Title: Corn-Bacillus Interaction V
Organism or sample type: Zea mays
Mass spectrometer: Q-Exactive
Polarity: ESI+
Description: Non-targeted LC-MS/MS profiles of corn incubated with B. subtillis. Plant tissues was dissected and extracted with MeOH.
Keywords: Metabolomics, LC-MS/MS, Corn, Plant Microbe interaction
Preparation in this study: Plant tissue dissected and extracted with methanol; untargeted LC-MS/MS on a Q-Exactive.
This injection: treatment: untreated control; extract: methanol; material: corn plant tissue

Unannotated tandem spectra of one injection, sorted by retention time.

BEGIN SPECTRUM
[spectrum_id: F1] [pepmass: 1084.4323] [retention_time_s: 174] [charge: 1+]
Product m/z;I
91.054;42
119.049;100
145.029;50
147.044;999
148.048;77
162.055;42
177.055;252
203.118;53
204.102;271
205.108;42
218.121;30
1084.425;32
END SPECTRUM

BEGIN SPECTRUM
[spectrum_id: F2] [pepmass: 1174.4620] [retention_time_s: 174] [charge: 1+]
Product m/z;I
91.054;68
119.049;153
145.029;150
147.044;999
148.047;87
162.057;104
175.039;179
177.055;430
178.060;41
190.052;44
203.121;49
204.102;307
205.108;42
207.065;535
208.071;45
218.121;36
234.113;121
660.323;40
806.360;35
1174.479;48
END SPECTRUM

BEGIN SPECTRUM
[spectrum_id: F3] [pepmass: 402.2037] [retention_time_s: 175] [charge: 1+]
Product m/z;I
86.097;53
107.050;6
119.087;47
146.118;47
147.044;27
167.070;45
177.057;14
183.116;11
187.078;6
204.103;9
207.068;13
217.090;16
229.096;6
291.104;7
308.104;10
315.093;14
315.168;103
316.177;21
330.110;20
331.119;13
351.128;6
368.131;10
369.137;11
372.190;165
373.193;38
383.150;36
384.152;27
402.200;999
END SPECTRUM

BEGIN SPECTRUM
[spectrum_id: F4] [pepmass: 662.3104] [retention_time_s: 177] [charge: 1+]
Product m/z;I
99.044;79
109.029;128
127.039;229
145.028;84
147.044;380
161.060;139
162.055;103
177.055;511
179.070;87
180.079;116
191.070;281
192.078;999
193.086;172
204.102;285
207.066;128
274.195;66
292.202;104
321.081;175
339.108;112
353.103;151
371.113;177
428.170;430
429.173;98
498.257;70
499.244;127
516.271;399
517.274;125
662.307;687
END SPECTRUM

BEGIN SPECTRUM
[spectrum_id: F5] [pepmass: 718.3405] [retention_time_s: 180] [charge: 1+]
Product m/z;I
119.049;151
147.044;999
148.048;101
162.055;36
177.055;53
203.118;67
204.102;348
205.106;53
207.066;34
218.118;46
274.191;65
275.173;39
292.202;98
438.239;56
572.298;59
718.334;256
END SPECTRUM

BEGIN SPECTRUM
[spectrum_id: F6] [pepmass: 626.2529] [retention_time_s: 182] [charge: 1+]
Product m/z;I
86.097;33
91.055;43
109.030;42
119.049;113
127.041;51
147.044;999
148.048;108
162.055;93
175.041;65
177.055;106
207.065;150
208.072;52
218.117;131
364.082;320
365.092;54
392.067;46
392.113;812
393.117;188
409.140;123
410.150;58
463.187;415
464.190;125
480.213;399
481.217;123
561.357;46
609.231;46
626.251;754
END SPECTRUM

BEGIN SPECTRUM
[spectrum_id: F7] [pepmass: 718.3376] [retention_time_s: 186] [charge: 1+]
Product m/z;I
81.034;31
85.029;53
91.055;31
109.029;55
119.049;155
127.039;66
145.052;40
146.062;33
147.044;999
148.048;90
161.062;55
162.057;87
175.041;31
177.055;92
203.121;42
204.102;477
205.105;68
207.065;105
213.127;139
274.196;50
292.207;45
438.246;35
484.205;43
509.138;43
555.286;55
572.297;194
573.302;81
718.335;312
END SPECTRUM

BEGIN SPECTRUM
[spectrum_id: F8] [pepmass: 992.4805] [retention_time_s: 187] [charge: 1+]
Product m/z;I
107.049;35
109.029;48
119.049;100
146.060;51
147.044;999
148.047;108
162.055;163
177.055;64
190.050;58
203.118;47
204.102;456
205.106;63
207.065;78
213.128;562
214.131;91
218.121;37
231.139;35
274.191;70
357.171;38
366.154;53
436.247;36
437.240;42
454.255;70
600.293;64
812.413;44
974.466;176
975.469;139
976.465;36
END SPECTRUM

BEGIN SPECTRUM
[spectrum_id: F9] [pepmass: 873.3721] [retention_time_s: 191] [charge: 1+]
Product m/z;I
109.030;37
127.040;37
145.030;35
146.062;76
147.044;72
162.055;105
174.057;39
175.042;31
177.055;119
190.052;36
207.065;70
433.174;999
434.177;321
463.184;959
464.188;275
465.200;31
END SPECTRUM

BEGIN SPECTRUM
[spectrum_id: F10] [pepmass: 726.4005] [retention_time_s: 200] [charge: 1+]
Product m/z;I
119.049;69
127.041;32
147.044;999
148.048;93
162.057;39
177.055;61
203.118;67
204.102;319
205.106;43
207.069;36
213.131;33
218.121;34
274.191;69
292.202;79
438.240;51
580.358;52
726.397;318
END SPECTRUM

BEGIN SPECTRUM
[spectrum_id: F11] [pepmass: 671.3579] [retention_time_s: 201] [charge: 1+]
Product m/z;I
81.034;44
85.029;57
86.097;64
109.030;85
127.041;85
145.029;128
146.060;169
147.044;132
162.057;88
174.058;70
177.055;999
178.059;109
207.065;135
211.114;37
213.128;825
214.131;139
215.144;87
231.142;76
277.216;124
279.170;430
280.173;92
295.231;53
357.178;61
375.182;85
447.351;43
653.342;98
END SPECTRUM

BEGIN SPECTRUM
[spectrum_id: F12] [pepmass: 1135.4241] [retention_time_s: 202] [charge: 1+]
Product m/z;I
109.030;117
127.040;62
145.030;42
146.060;232
147.046;102
162.055;467
167.072;34
174.057;88
175.041;37
177.057;198
190.053;175
205.088;32
207.069;177
208.065;87
213.132;84
316.086;35
477.200;999
478.204;296
681.224;36
END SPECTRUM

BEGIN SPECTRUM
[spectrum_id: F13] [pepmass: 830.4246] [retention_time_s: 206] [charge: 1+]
Product m/z;I
91.054;34
107.049;36
119.049;69
147.044;999
148.048;98
185.133;32
203.118;112
204.102;652
205.106;85
213.128;763
214.131;123
218.118;61
221.129;37
231.138;33
274.191;117
275.173;81
292.202;207
293.205;42
357.170;42
375.181;36
438.239;137
439.242;40
666.375;63
812.412;490
813.416;322
814.422;79
END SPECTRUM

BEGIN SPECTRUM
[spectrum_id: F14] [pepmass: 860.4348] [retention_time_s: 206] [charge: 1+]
Product m/z;I
107.049;51
145.029;237
147.044;256
177.055;910
178.058;91
185.133;49
203.118;112
204.102;775
205.105;98
213.128;999
214.131;176
215.144;41
221.128;57
231.138;52
234.113;94
248.128;72
274.191;123
275.174;115
292.202;298
293.205;49
322.213;105
357.170;81
375.181;40
468.250;400
469.253;119
842.423;367
843.426;230
844.434;96
END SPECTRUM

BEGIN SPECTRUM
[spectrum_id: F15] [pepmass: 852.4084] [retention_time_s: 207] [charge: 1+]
Product m/z;I
109.030;20
127.039;29
146.062;15
147.044;26
161.062;18
162.057;43
177.055;62
190.052;21
193.088;14
207.068;17
209.084;14
314.188;14
460.221;466
461.225;141
575.502;34
852.405;999
END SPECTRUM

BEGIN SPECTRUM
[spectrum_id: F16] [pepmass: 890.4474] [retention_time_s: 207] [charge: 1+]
Product m/z;I
107.049;34
117.035;31
145.029;245
162.055;33
177.055;999
178.058;98
213.128;598
214.131;105
215.144;102
231.139;42
233.129;83
234.113;556
235.116;66
248.129;42
251.143;36
304.202;110
305.191;95
322.212;312
323.216;55
357.171;48
498.260;284
499.264;80
872.433;204
873.436;142
874.447;128
END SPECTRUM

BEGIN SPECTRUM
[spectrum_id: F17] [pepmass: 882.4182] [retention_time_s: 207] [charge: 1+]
Product m/z;I
81.034;21
102.092;56
109.030;50
127.040;50
145.030;40
146.060;70
147.046;42
162.057;103
177.055;124
190.052;37
207.065;90
213.128;74
231.141;38
314.185;66
490.231;681
491.234;207
595.153;40
882.415;999
END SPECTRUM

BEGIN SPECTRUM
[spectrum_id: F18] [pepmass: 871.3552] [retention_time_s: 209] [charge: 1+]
Product m/z;I
81.034;75
85.029;43
109.030;103
127.041;89
137.061;41
145.030;159
146.062;142
147.046;119
159.119;33
161.062;123
162.057;180
167.072;110
175.040;46
177.055;865
181.050;238
187.150;107
190.053;102
193.088;37
195.067;34
207.066;178
213.131;183
215.146;37
265.158;42
291.138;90
381.136;76
397.137;87
447.358;75
871.354;999
END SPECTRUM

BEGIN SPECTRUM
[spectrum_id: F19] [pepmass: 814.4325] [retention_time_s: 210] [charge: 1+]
Product m/z;I
81.034;43
85.029;39
103.040;45
109.029;42
119.051;91
127.041;101
146.062;98
147.044;999
148.049;124
148.062;91
162.055;199
177.057;173
184.075;45
190.053;38
194.047;41
203.121;82
204.102;513
205.107;36
207.065;158
213.131;98
215.143;360
216.149;44
274.197;38
292.207;100
438.245;48
477.203;50
668.399;43
814.431;341
END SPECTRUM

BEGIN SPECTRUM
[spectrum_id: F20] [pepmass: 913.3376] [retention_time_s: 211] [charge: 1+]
Product m/z;I
106.026;82
109.030;55
127.041;54
146.060;98
147.044;166
162.055;130
177.057;143
190.053;61
204.105;67
207.068;91
213.127;114
242.078;150
243.089;48
256.099;73
287.141;259
288.144;45
463.184;999
464.188;330
520.253;74
913.331;338
END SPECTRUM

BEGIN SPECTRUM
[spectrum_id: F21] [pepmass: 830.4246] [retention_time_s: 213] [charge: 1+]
Product m/z;I
91.054;35
119.049;76
147.044;999
148.048;88
155.118;36
203.118;83
204.102;817
205.106;104
213.128;579
214.131;103
215.144;36
218.117;56
221.129;47
274.191;83
275.173;60
292.202;123
357.170;46
438.239;90
578.276;44
648.363;43
649.353;71
650.354;37
666.375;197
667.379;99
668.387;39
812.412;484
813.416;311
814.426;135
END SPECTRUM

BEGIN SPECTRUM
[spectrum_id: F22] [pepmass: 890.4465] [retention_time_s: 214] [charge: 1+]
Product m/z;I
137.060;35
145.029;221
167.073;63
177.055;999
178.058;97
181.050;176
213.128;398
214.131;57
233.129;44
234.113;411
235.116;61
251.139;44
291.134;60
304.201;46
305.191;62
322.212;145
381.135;64
382.140;34
387.144;47
413.125;46
498.260;166
499.263;46
579.188;37
696.385;92
697.392;47
872.434;176
873.439;109
874.447;41
END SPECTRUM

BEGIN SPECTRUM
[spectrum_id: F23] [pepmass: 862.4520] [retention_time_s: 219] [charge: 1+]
Product m/z;I
81.034;44
85.029;38
109.029;112
117.035;46
127.039;139
130.067;43
145.029;255
147.044;251
162.055;140
177.055;999
178.058;102
190.053;52
203.121;42
204.102;325
205.051;41
205.108;41
207.068;46
213.128;65
215.143;336
234.113;166
274.196;54
292.207;120
322.213;75
468.249;187
469.262;53
698.418;53
844.436;170
845.441;128
END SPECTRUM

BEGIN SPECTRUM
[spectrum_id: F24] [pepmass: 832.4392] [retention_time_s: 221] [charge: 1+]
Product m/z;I
91.055;32
119.049;76
147.044;999
148.047;80
175.037;100
177.054;45
203.118;98
204.102;512
205.048;41
205.105;73
213.128;49
215.143;283
216.150;56
218.118;51
274.191;74
275.180;42
292.202;119
438.239;77
668.391;75
669.405;39
686.417;33
814.428;229
815.430;152
816.437;40
END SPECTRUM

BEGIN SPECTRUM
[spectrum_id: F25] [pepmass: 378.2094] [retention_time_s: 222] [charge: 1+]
Product m/z;I
205.095;60
215.144;152
346.184;999
347.187;285
348.187;37
378.210;321
END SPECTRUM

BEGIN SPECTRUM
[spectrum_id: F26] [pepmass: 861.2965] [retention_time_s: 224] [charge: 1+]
Product m/z;I
109.029;33
127.040;35
130.065;69
145.031;44
147.044;104
162.057;34
175.037;999
176.040;77
177.055;181
205.048;93
207.065;275
213.131;50
439.137;62
440.142;62
453.152;118
454.165;46
483.166;30
861.294;342
END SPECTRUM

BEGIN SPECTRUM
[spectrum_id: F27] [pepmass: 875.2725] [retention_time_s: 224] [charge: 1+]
Product m/z;I
137.060;76
145.029;96
167.070;116
177.055;603
178.058;66
181.050;34
205.047;999
206.050;86
291.134;108
565.209;39
650.196;54
875.274;95
END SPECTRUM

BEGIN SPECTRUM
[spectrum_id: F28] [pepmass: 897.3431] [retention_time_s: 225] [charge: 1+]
Product m/z;I
106.026;97
109.028;86
127.039;50
137.069;66
147.044;255
162.056;32
177.054;39
203.118;30
204.102;133
213.127;32
228.064;32
242.079;157
243.086;43
256.095;91
274.106;35
287.136;220
288.139;32
292.201;34
463.184;999
464.187;297
897.342;397
END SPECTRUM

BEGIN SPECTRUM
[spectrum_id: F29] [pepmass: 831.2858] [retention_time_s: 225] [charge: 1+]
Product m/z;I
85.029;35
86.097;31
109.030;70
127.040;49
130.066;35
146.062;95
147.044;269
162.057;93
175.037;999
176.042;32
177.057;138
204.105;98
205.048;201
206.053;34
207.066;160
213.130;45
215.146;41
232.073;39
439.145;95
453.151;173
454.160;35
814.437;30
831.287;314
END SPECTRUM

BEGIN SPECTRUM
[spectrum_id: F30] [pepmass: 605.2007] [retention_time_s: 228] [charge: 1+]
Product m/z;I
83.086;32
86.097;161
89.060;44
109.102;46
146.120;33
147.046;224
177.057;188
205.050;37
215.145;37
231.067;137
232.071;999
233.078;171
270.985;38
278.194;50
395.117;72
507.383;42
END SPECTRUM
